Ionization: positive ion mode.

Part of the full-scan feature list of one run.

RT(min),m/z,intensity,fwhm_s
16.20,563.546,3.5e1,6
16.20,549.516,3.0e1,7
16.20,520.488,3.0e1,4
16.20,112.091,2.3e1,6
16.20,518.466,1.4e1,4
16.20,468.469,1.3e1,5
16.21,632.614,6.1e1,34
16.21,602.567,4.6e1,13
16.21,591.565,4.2e1,6
16.21,546.517,3.2e1,5
16.21,504.445,1.4e1,5
16.22,578.577,6.5e1,4
16.22,577.555,3.3e1,5
16.22,687.655,2.3e1,4
16.22,625.664,2.1e1,8
16.22,511.507,2.1e1,6
16.22,691.700,1.7e1,2
16.22,142.991,1.6e1,6
16.23,552.554,6.3e1,22
16.23,621.618,4.0e1,7
16.23,600.554,3.0e1,4
16.23,558.497,2.7e1,4
16.24,566.570,6.8e1,22
16.24,590.565,6.0e1,33
16.24,646.632,4.7e1,7
16.24,512.532,3.8e1,4
16.24,508.485,3.6e1,17
16.24,522.513,3.1e1,6
16.24,663.647,3.0e1,9
16.24,615.563,2.8e1,11
16.24,629.575,2.4e1,6
16.24,677.679,2.3e1,4
16.24,573.517,2.1e1,8
16.24,622.626,5.8e1,6
16.24,662.652,4.6e1,10
16.24,619.591,4.1e1,3
16.24,574.535,3.1e1,3
16.24,656.223,3.0e1,3
16.24,561.515,2.8e1,4
16.24,587.527,2.7e1,11
16.24,572.518,2.5e1,4
16.24,555.571,2.2e1,4
16.24,413.274,2.0e1,5
16.25,581.579,4.6e1,5
16.25,588.546,3.8e1,5
16.25,243.893,3.3e1,4
16.25,659.652,2.6e1,3
16.25,612.545,1.9e1,5
16.25,746.727,1.6e1,9
16.25,673.655,1.6e1,5
16.26,578.566,6.7e1,12
16.26,628.198,6.0e1,3
16.26,610.631,4.9e1,11
16.26,647.633,3.4e1,8
16.26,521.481,1.6e1,3
16.27,608.621,5.9e1,6
16.27,548.525,4.5e1,13
16.27,601.535,3.3e1,4
16.27,553.554,3.3e1,9
16.27,617.589,2.9e1,10
16.27,539.532,2.8e1,7
16.27,649.650,2.8e1,4
16.27,661.640,2.8e1,12
16.27,545.483,1.7e1,5
16.27,223.992,1.7e1,6
16.28,642.605,3.9e1,6
16.28,631.595,3.2e1,6
16.28,589.559,3.2e1,3
16.28,547.503,3.1e1,5
16.28,491.439,1.5e1,3
16.28,434.352,1.3e1,4
16.29,579.566,4.5e1,11
16.29,688.667,3.8e1,8
16.29,658.631,3.7e1,7
16.29,702.682,2.7e1,7
16.29,557.485,1.9e1,4
16.30,630.597,4.6e1,17
16.30,665.666,3.5e1,5
16.30,184.989,3.3e1,2
16.30,549.519,3.0e1,4
16.30,600.536,2.7e1,5
16.30,706.712,2.5e1,5
16.30,145.965,2.0e1,5
16.30,664.665,3.7e1,4
16.30,574.527,3.3e1,6
16.30,186.987,1.6e1,3
16.30,391.291,1.5e1,4
16.31,648.631,5.1e1,4
16.31,576.554,4.8e1,3
16.31,577.544,3.6e1,9
16.31,637.640,3.0e1,7
16.31,561.528,2.2e1,3
16.31,732.722,2.2e1,4
16.31,111.518,1.8e1,4
16.32,536.522,5.4e1,7
16.32,574.538,4.5e1,7
16.32,635.611,4.2e1,4
16.32,672.644,2.9e1,3
16.32,714.699,1.6e1,4
16.33,623.620,3.5e1,6
16.33,686.653,2.9e1,7
16.33,112.091,1.8e1,4
16.34,576.548,5.0e1,9
16.34,593.596,3.7e1,4
16.34,649.637,3.1e1,9
16.34,525.516,2.5e1,9
16.34,699.622,2.0e1,4
16.34,710.684,1.8e1,4
16.35,636.637,5.4e1,7
16.35,624.633,4.5e1,5
16.35,688.685,2.7e1,4
16.35,546.503,2.4e1,4
16.35,542.553,2.3e1,8
16.35,572.505,2.2e1,4
16.35,514.523,1.6e1,4
16.35,171.150,1.5e1,5
16.35,596.617,4.6e1,2
16.35,589.549,4.2e1,11
16.35,136.026,3.1e1,20
16.35,697.656,1.3e1,5
16.35,112.522,1.3e1,7
16.36,564.553,6.0e1,11
16.36,634.633,5.6e1,6
16.36,646.625,4.6e1,4
16.36,645.608,2.6e1,3
16.36,111.522,2.0e1,8
16.36,708.720,2.0e1,5
16.36,570.610,1.7e1,4
16.37,582.605,6.7e1,7
16.37,580.586,6.2e1,7
16.37,605.581,4.4e1,7
16.37,619.597,3.9e1,6
16.37,140.998,3.2e1,9
16.37,601.552,2.6e1,9
16.37,243.890,2.4e1,11
16.37,627.566,2.2e1,2
16.38,524.519,4.6e1,7
16.38,567.566,4.3e1,12
16.38,621.607,3.7e1,3
16.38,692.699,3.1e1,9
16.38,658.647,2.8e1,3
16.38,586.542,2.6e1,10
16.38,744.736,1.8e1,5
16.38,250.186,1.4e1,6
16.39,622.623,5.9e1,6
16.39,531.473,1.6e1,3
16.40,590.573,5.2e1,5
16.40,596.608,4.6e1,3
16.40,102.129,4.0e1,35
16.40,609.609,3.8e1,5
16.40,537.522,3.5e1,4
16.40,603.573,3.4e1,8
16.40,512.515,3.4e1,8
16.40,273.173,2.8e1,6
16.40,599.529,1.6e1,8
16.40,541.552,1.5e1,6
16.41,604.577,5.7e1,5
16.41,656.615,3.0e1,5
16.41,532.487,2.2e1,9
16.41,112.088,2.0e1,10
16.41,536.513,4.7e1,5
16.41,721.377,4.1e1,3
16.41,336.326,4.0e1,6
16.41,184.992,3.5e1,5
16.41,603.561,3.1e1,5
16.42,550.532,4.8e1,6
16.42,600.548,2.9e1,5
16.42,561.510,2.7e1,4
16.42,103.959,2.6e1,29
16.42,569.593,2.3e1,5
16.43,610.615,4.8e1,3
16.43,578.575,4.6e1,4
16.43,664.679,4.1e1,5
16.43,522.500,3.3e1,5
16.43,534.499,3.0e1,5
16.43,553.545,3.0e1,11
16.44,605.577,3.9e1,14
16.44,662.659,3.7e1,5
16.44,624.204,3.5e1,7
16.44,569.581,2.4e1,4
16.45,581.582,4.1e1,4
16.45,602.576,3.9e1,8
16.45,639.238,1.9e1,3
16.45,170.099,1.8e1,4
16.45,733.732,1.6e1,6
16.45,478.440,1.3e1,6
16.46,608.616,6.2e1,4
16.46,554.567,5.1e1,15
16.46,510.506,3.1e1,6
16.46,684.652,2.3e1,4
16.46,521.484,1.8e1,5
16.46,141.961,1.5e1,6
16.46,612.185,4.6e1,10
16.46,562.538,4.2e1,6
16.46,551.532,3.6e1,8
16.46,540.555,3.6e1,7
16.46,546.514,2.5e1,4
16.46,558.501,1.9e1,4
16.46,310.318,1.4e1,7
16.46,413.265,1.4e1,5
16.47,552.545,5.1e1,5
16.47,536.523,3.7e1,8
16.47,617.573,3.5e1,16
16.47,535.486,2.7e1,6
16.47,545.482,2.4e1,8
16.47,539.542,2.3e1,4
16.47,626.204,2.0e1,3
16.47,519.462,1.8e1,4
16.47,492.452,1.6e1,5
16.48,619.587,3.5e1,4
16.48,577.544,3.2e1,5
16.48,524.525,3.2e1,4
16.48,598.525,2.5e1,5
16.48,702.553,1.2e1,8
16.49,607.591,3.4e1,4
16.49,649.643,3.3e1,5
16.49,560.515,2.8e1,4
16.49,638.222,2.6e1,6
16.49,139.990,2.6e1,11
16.49,508.488,2.5e1,9
16.49,509.483,1.8e1,8
16.49,140.995,1.4e1,8
16.50,636.648,5.8e1,10
16.50,634.624,5.4e1,9
16.50,611.189,4.9e1,6
16.50,661.646,2.7e1,3
16.50,523.498,2.5e1,4
16.50,671.640,1.8e1,4
16.50,687.632,1.8e1,4
16.50,653.587,1.6e1,5
16.50,705.685,1.4e1,3
16.50,544.475,1.4e1,3
16.51,594.595,5.8e1,5
16.51,596.602,5.7e1,5
16.51,582.590,5.2e1,7
16.51,616.575,4.5e1,10
16.51,643.595,2.9e1,3
16.51,690.696,2.6e1,5
16.51,625.214,2.1e1,4
16.51,477.422,1.9e1,5
16.51,511.489,1.6e1,4
16.51,215.126,1.5e1,4
16.52,579.561,3.6e1,7
16.52,631.594,3.3e1,7
16.52,587.536,3.0e1,9
16.52,642.590,3.0e1,11
16.52,567.576,2.4e1,4
16.52,641.580,2.1e1,4
16.52,580.579,5.8e1,6
16.52,604.574,5.8e1,5
16.52,624.654,4.0e1,4
16.52,676.671,3.9e1,5
16.52,720.720,2.1e1,5
16.52,541.558,1.5e1,3
16.53,576.551,5.1e1,4
16.53,619.601,3.9e1,14
16.53,658.628,3.9e1,2
16.53,624.215,3.3e1,5
16.53,522.507,3.0e1,8
16.53,549.509,3.0e1,4
16.53,273.170,2.7e1,4
16.53,136.022,2.2e1,4
16.53,494.480,2.2e1,7
16.54,590.574,4.5e1,4
16.54,538.544,3.7e1,3
16.54,692.687,3.1e1,4
16.54,574.538,2.7e1,10
16.54,546.498,2.4e1,5
16.54,406.336,2.1e1,3
16.55,638.233,2.0e1,5
16.56,608.614,5.5e1,4
16.56,643.585,2.7e1,3
16.56,682.641,2.6e1,4
16.56,647.629,2.5e1,3
16.56,520.488,2.1e1,5
16.56,728.686,1.8e1,6
16.56,528.569,1.5e1,5
16.57,592.589,6.4e1,8
16.57,146.986,4.1e1,9
16.57,548.513,3.7e1,5
16.57,124.090,1.2e1,7
16.57,638.656,3.9e1,7
16.57,635.620,3.7e1,8
16.57,609.618,3.5e1,6
16.57,535.495,2.9e1,5
16.57,105.960,1.3e1,16
16.58,578.563,5.4e1,13
16.58,630.598,3.7e1,5
16.58,171.152,1.5e1,11
16.59,607.599,4.1e1,7
16.59,182.193,3.1e1,20
16.59,586.546,2.5e1,6
16.60,552.551,4.6e1,9
16.60,554.563,3.5e1,5
16.60,498.497,2.5e1,5
16.60,699.606,2.4e1,7
16.60,569.593,2.4e1,6
16.60,704.703,2.2e1,5
16.60,129.989,1.6e1,11
16.61,589.545,2.8e1,7
16.62,604.569,4.4e1,6
16.62,579.574,3.8e1,5
16.62,550.542,3.7e1,7
16.62,629.582,2.0e1,4
16.62,657.599,1.8e1,5
16.62,143.961,1.7e1,4
16.63,617.583,3.3e1,4
16.63,688.669,3.0e1,3
16.63,593.582,3.9e1,15
16.63,652.683,2.6e1,4
16.63,508.482,2.5e1,4
16.64,591.575,3.4e1,4
16.64,536.525,3.0e1,7
16.64,217.107,2.2e1,6
16.64,521.482,2.0e1,6
16.65,524.516,3.4e1,6
16.65,551.537,3.2e1,5
16.65,261.154,2.0e1,5
16.66,279.164,6.8e1,3
16.66,540.555,3.1e1,7
16.66,103.959,2.6e1,7
16.66,599.520,2.4e1,9
16.66,112.090,2.4e1,5
16.66,520.485,2.2e1,4
16.66,583.605,2.2e1,11
16.67,603.565,3.3e1,6
16.67,519.481,2.0e1,3
16.67,572.536,1.8e1,4
16.67,742.717,1.3e1,7
16.68,167.037,4.1e1,3
16.68,660.644,4.0e1,7
16.68,658.632,3.3e1,7
16.68,560.532,2.8e1,7
16.68,215.130,1.6e1,5
16.68,371.323,6.2e1,4
16.68,630.589,3.8e1,3
16.68,565.558,3.1e1,13
16.68,570.585,2.1e1,3
16.69,601.549,3.1e1,6
16.69,484.494,1.5e1,6
16.69,717.675,1.3e1,5
16.70,604.585,5.7e1,8
16.70,621.622,4.4e1,8
16.70,672.631,2.6e1,9
16.70,526.545,2.6e1,4
16.70,654.599,2.3e1,6
16.71,622.625,5.7e1,14
16.71,594.593,5.6e1,10
16.71,566.568,5.4e1,7
16.71,690.672,2.9e1,5
16.71,498.497,1.6e1,8
16.71,710.671,1.4e1,3
16.72,576.556,4.6e1,7
16.72,595.591,3.7e1,4
16.72,557.474,1.7e1,4
16.72,511.512,1.6e1,4
16.73,581.579,4.4e1,2
16.73,524.531,3.1e1,8
16.73,675.668,2.5e1,3
16.73,676.655,3.4e1,4
16.73,602.552,3.4e1,4
16.73,519.459,2.1e1,5
16.73,515.441,1.5e1,4
16.74,578.561,5.3e1,5
16.74,643.595,2.6e1,7
16.74,714.687,1.9e1,4
16.74,728.691,1.4e1,4
16.74,514.526,1.3e1,5
16.75,538.532,3.5e1,10
16.75,563.531,3.4e1,23
16.75,614.563,3.4e1,10
16.75,548.524,3.2e1,8
16.75,535.499,2.5e1,3
16.75,730.708,2.5e1,3
16.75,599.526,2.2e1,5
16.75,250.185,1.4e1,4
16.76,606.599,6.3e1,12
16.76,608.612,5.8e1,14
16.76,591.568,3.6e1,4
16.76,575.534,3.5e1,5
16.76,637.641,3.1e1,3
16.76,558.499,2.0e1,5
16.77,550.528,4.1e1,8
16.77,534.507,3.2e1,15
16.77,526.532,3.1e1,4
16.77,652.669,3.1e1,2
16.77,706.712,3.0e1,3
16.77,586.536,2.8e1,6
16.77,649.653,2.6e1,5
16.77,547.499,2.3e1,5
16.77,507.460,2.0e1,10
16.77,752.719,1.6e1,7
16.78,620.607,5.3e1,4
16.78,610.606,4.0e1,5
16.78,623.623,4.0e1,5
16.78,581.570,3.0e1,4
16.78,696.641,2.6e1,4
16.78,157.087,1.2e1,6
16.79,622.618,5.0e1,4
16.79,552.548,4.9e1,16
